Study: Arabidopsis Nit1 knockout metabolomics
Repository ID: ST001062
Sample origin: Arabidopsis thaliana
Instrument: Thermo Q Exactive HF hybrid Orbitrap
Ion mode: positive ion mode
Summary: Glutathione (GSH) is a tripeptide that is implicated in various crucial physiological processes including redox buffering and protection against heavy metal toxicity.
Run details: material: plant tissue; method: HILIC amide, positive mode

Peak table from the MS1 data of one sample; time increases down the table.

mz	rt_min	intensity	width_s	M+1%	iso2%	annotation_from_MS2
358.099	7.63	2.2e7	5	13	8
438.056	7.63	1.1e7	5	16	13	Glucoraphanin, C12H23NO10S3 [M+H]+
455.083	7.63	9.2e6	5	16	14	Glucoraphanin, C12H23NO10S3 [M+NH4]+
87.044	7.63	8.8e6	3	-	-
321.116	7.64	1.0e8	5	-	-
165.131	7.64	9.8e7	5	7	1
234.041	7.64	9.5e7	4	6	4
212.059	7.64	8.3e7	5	6	4
229.155	7.64	1.0e7	5	-	-
70.065	7.64	9.5e6	3	-	-
215.139	7.64	8.8e6	6	10	-
116.071	7.64	2.8e8	5	0	-
104.071	7.64	6.0e7	4	4	-	C4H10NO2+
117.074	7.64	1.6e7	5	2	-
87.044	7.65	9.9e6	2	5	-
86.060	7.66	8.6e6	3	6	-	C4H8NO+
203.053	7.66	9.7e7	4	6	1
322.119	7.66	1.3e7	5	18	1
175.141	7.67	1.1e7	2	6	-
153.158	7.68	5.0e8	2	7	-
152.152	7.68	1.6e7	2	-	-
277.090	7.69	1.2e8	2	9	2
233.063	7.69	9.0e7	2	8	1
88.076	7.69	1.6e7	10	5	-
469.182	7.69	9.1e6	2	25	4
407.099	7.70	8.4e6	2	17	-
256.082	7.70	2.2e7	2	13	1
293.064	7.70	1.9e7	3	10	6
203.103	7.70	1.3e7	3	8	-	C8H15N2O4+
134.081	7.72	3.5e7	4	6	1	C5H12NO3+
294.155	7.72	8.9e6	3	12	-	C12H24NO7+
135.047	7.73	1.6e7	2	5	4
146.064	7.76	2.4e7	11	-	-	C6H12NOS+
229.032	7.77	1.3e7	3	7	-
245.006	7.77	8.9e6	3	8	7
127.050	7.79	3.4e7	3	6	-
122.081	7.80	1.6e7	3	5	-
270.097	7.83	1.3e8	3	13	2	C12H16NO6+
124.039	7.85	3.8e7	4	6	-
256.082	7.86	1.2e8	3	12	1
